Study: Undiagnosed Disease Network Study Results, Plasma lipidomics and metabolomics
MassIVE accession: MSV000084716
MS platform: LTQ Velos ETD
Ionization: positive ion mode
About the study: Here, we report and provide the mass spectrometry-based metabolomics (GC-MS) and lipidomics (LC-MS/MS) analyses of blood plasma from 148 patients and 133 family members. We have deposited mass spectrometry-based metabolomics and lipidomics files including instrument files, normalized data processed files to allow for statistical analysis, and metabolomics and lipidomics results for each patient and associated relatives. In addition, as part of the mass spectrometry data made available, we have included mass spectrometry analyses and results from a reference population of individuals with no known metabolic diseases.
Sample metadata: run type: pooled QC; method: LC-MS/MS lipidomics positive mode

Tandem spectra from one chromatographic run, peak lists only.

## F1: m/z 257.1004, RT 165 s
117.090 427
141.039 38
151.037 59
159.098 433
169.131 98
173.134 93
175.020 999
183.121 139
187.108 90
193.165 57
197.141 196
199.152 55
211.111 714
212.982 189
215.129 56
216.102 49
221.173 61
224.191 48
225.156 104
229.135 121
239.090 903
240.165 79

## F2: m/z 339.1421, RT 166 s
123.033 319
137.152 234
175.085 151
181.117 195
193.122 153
207.238 134
209.105 999
221.115 131
223.095 171
225.148 197
237.072 111
239.063 314
251.150 685
257.110 872
265.096 221
267.084 335
279.121 846
281.180 277
293.192 206
303.304 121
321.213 940
322.264 244

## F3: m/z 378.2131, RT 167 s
97.065 676
99.044 684
101.060 425
107.064 373
115.075 577
120.019 429
128.954 449
142.098 471
155.070 392
158.801 370
179.191 361
196.163 401
210.143 503
290.256 482
318.144 478
320.195 412
360.197 419
360.258 999

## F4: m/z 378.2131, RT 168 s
97.011 635
99.033 805
109.098 202
111.079 157
113.146 342
115.059 699
123.051 309
137.182 193
141.129 358
157.144 534
231.182 243
248.139 432
289.262 220
290.202 313
296.070 175
318.097 439
319.103 281
332.216 204
343.269 262
359.365 306
360.219 999
361.109 845

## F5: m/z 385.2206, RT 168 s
123.025 28
136.997 25
179.114 14
181.054 22
183.034 21
195.159 17
197.060 22
211.063 10
237.191 16
253.072 30
255.081 120
267.174 9
297.276 19
303.064 120
311.207 24
325.131 40
327.152 15
339.262 11
366.431 10
367.184 53
368.269 10
385.225 999

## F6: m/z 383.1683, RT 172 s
123.007 410
137.035 419
179.160 188
181.101 180
193.110 143
194.997 222
209.085 151
211.105 176
237.095 160
251.195 236
253.057 856
267.076 157
269.220 178
295.146 621
301.114 182
309.160 168
311.138 127
323.190 426
325.294 220
337.285 160
347.178 209
365.226 999

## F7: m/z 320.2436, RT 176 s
97.092 8
99.138 15
101.085 12
113.121 10
115.100 8
117.089 8
123.145 7
146.143 149
147.094 7
157.074 19
159.168 24
169.170 9
175.180 22
181.228 6
182.125 14
233.156 9
263.223 8
284.340 7
285.142 23
302.188 61
303.154 113
320.245 999

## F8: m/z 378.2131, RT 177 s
95.092 130
97.125 415
99.086 754
101.063 308
109.126 173
113.090 583
123.121 361
131.126 112
137.120 117
141.137 203
142.148 159
153.130 157
155.121 131
157.141 466
230.929 145
248.183 427
311.168 108
318.183 174
334.201 103
343.261 361
360.179 810
361.130 999

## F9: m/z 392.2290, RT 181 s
97.080 141
99.091 206
101.046 84
113.132 235
115.127 102
123.103 106
127.069 69
149.139 68
157.115 187
169.179 82
171.123 90
203.101 69
279.265 66
329.092 114
332.291 128
341.238 123
348.300 61
356.246 129
357.233 320
373.264 81
374.260 656
375.161 999

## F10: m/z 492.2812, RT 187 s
111.152 111
115.092 72
123.051 181
141.162 94
155.123 87
157.146 204
169.178 69
181.122 80
248.215 68
286.957 84
345.254 86
362.333 429
388.345 75
415.271 108
432.380 233
441.347 99
456.357 94
457.310 399
473.464 90
474.383 538
475.275 712
492.274 999

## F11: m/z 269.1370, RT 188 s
109.086 84
123.063 186
127.151 78
137.167 39
149.171 35
151.180 37
153.022 32
163.189 39
165.107 92
169.122 85
181.079 130
187.166 36
191.192 79
195.190 53
205.134 44
209.190 173
211.181 75
223.119 164
227.206 47
233.188 321
251.189 999
252.215 45

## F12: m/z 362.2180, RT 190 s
95.095 51
99.043 176
107.143 52
111.068 55
113.070 95
115.087 71
123.060 83
141.110 32
157.123 157
169.194 31
181.141 64
215.118 56
232.279 44
243.076 29
295.093 40
299.299 66
302.283 57
317.231 64
318.266 31
327.173 80
345.177 999
362.223 500

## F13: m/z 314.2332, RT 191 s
85.065 101
135.128 11
153.094 40
255.162 492
256.075 10
268.299 13
296.178 59
297.142 100
314.236 999

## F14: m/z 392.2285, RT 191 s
97.043 147
99.127 170
101.083 88
111.037 102
112.981 245
115.024 155
123.079 103
149.001 98
157.002 152
169.081 66
171.111 75
203.093 111
204.102 164
262.182 75
329.281 83
334.180 71
337.014 335
341.247 86
347.211 69
357.300 413
374.316 624
375.169 999

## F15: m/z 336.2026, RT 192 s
97.134 93
111.041 110
113.137 72
115.094 94
123.112 154
131.100 80
178.211 85
204.229 52
209.199 54
222.144 120
248.179 86
262.239 87
273.260 50
276.216 149
277.167 545
278.248 66
285.175 73
294.362 51
300.282 128
301.209 57
318.225 999
319.214 471

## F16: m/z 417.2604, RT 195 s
97.034 41
99.009 86
111.046 38
113.074 80
123.052 72
137.144 28
141.022 35
153.118 42
157.092 127
169.136 40
337.292 37
341.137 158
355.226 57
358.205 81
367.288 38
373.185 86
374.150 33
376.254 28
383.154 249
400.276 190
401.198 999
401.864 38

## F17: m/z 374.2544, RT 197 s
113.060 375
146.118 700
374.254 999

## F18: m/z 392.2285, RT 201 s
97.090 169
99.054 184
111.096 85
113.145 252
115.101 134
123.121 69
125.034 66
148.939 86
157.128 200
167.112 76
169.146 64
262.145 65
279.128 69
329.079 68
337.042 134
341.177 90
344.233 65
357.130 269
373.456 65
374.240 614
375.164 881
392.223 999

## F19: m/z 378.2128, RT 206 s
83.108 125
97.070 277
99.034 635
101.135 416
111.062 318
113.065 422
114.878 336
123.134 287
137.105 208
139.105 129
141.129 294
153.189 145
155.012 146
157.036 416
159.071 169
169.194 144
248.135 449
327.220 154
342.224 118
343.216 283
360.244 944
361.202 999

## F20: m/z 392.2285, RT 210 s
97.110 192
99.085 231
101.115 125
111.070 93
113.039 262
115.090 128
123.067 120
127.095 114
141.002 77
157.067 301
169.191 107
171.167 76
262.169 93
329.200 132
332.130 76
337.020 139
341.082 104
357.212 276
373.210 116
374.229 754
375.126 999
392.226 983

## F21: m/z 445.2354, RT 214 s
113.059 258
117.895 213
123.042 430
123.081 327
181.083 334
197.079 293
198.080 266
209.085 258
255.122 544
269.112 230
270.716 244
271.206 999
309.159 252
313.163 376
427.320 361

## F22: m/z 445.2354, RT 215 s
123.142 59
253.206 49
255.233 65
271.110 144
313.277 86
315.218 72
341.234 61
357.229 96
368.288 56
371.242 61
381.185 95
382.309 72
385.163 209
387.300 195
399.324 121
403.186 58
409.366 159
410.229 127
427.250 999
428.271 612
429.106 376
436.838 282

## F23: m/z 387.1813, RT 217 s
97.060 47
105.057 999
109.013 30
119.028 60
127.019 185
137.159 27
145.023 47
233.067 55
245.101 38
255.120 25
263.071 154
265.155 96
281.114 473
369.222 94
370.285 30

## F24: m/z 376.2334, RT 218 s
97.083 101
99.043 303
109.126 53
111.081 52
113.153 95
115.068 61
123.124 51
125.034 43
141.172 46
157.048 499
167.186 48
169.200 80
171.192 49
299.277 72
316.304 56
317.174 45
331.279 54
338.025 77
340.305 49
341.147 361
357.711 51
359.217 999

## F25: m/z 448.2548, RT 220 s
97.067 140
99.010 129
101.075 69
109.089 79
111.020 75
113.046 127
115.066 116
123.043 134
141.112 69
157.032 167
165.188 62
169.098 201
187.181 61
204.158 109
318.196 330
371.303 136
381.328 74
385.346 71
403.322 102
413.253 298
430.328 300
431.227 999

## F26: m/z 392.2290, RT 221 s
97.079 119
99.101 204
101.051 103
111.139 124
113.046 288
115.097 113
125.165 72
127.092 73
131.071 67
157.074 168
169.140 90
171.149 62
262.155 82
329.208 126
332.245 68
334.278 49
337.086 163
341.362 55
356.209 67
357.271 255
374.283 519
375.210 999

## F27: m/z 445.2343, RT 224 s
255.152 105
269.087 97
271.257 345
313.230 84
325.196 97
341.083 95
347.164 89
357.198 207
369.430 67
382.338 72
385.191 114
387.294 170
389.226 70
399.326 202
400.360 73
401.182 81
409.464 118
410.244 113
427.316 999
428.384 647
429.116 269
436.773 403

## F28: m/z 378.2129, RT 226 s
95.112 135
97.043 355
99.123 387
101.065 247
109.027 138
111.107 184
113.100 251
115.097 510
121.122 89
123.087 286
125.062 85
137.122 110
141.127 229
142.133 106
157.055 479
185.166 97
248.190 224
318.239 114
320.209 92
343.282 194
360.245 507
361.183 999

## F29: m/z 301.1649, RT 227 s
171.127 61
173.191 77
177.134 49
181.049 55
185.069 57
189.222 76
199.156 70
201.124 64
213.232 121
227.128 64
240.270 310
241.207 214
243.178 177
255.229 219
257.172 56
259.176 136
265.159 144
267.189 48
271.191 52
273.200 108
283.147 999
284.236 324

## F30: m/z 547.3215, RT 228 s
169.120 84
303.157 91
341.355 98
343.039 100
347.138 96
403.088 107
415.232 96
416.243 73
417.179 296
433.059 115
459.273 224
473.336 102
485.249 93
487.293 330
489.139 257
501.278 80
503.076 79
511.367 113
512.301 346
529.301 999
530.280 878
536.396 107
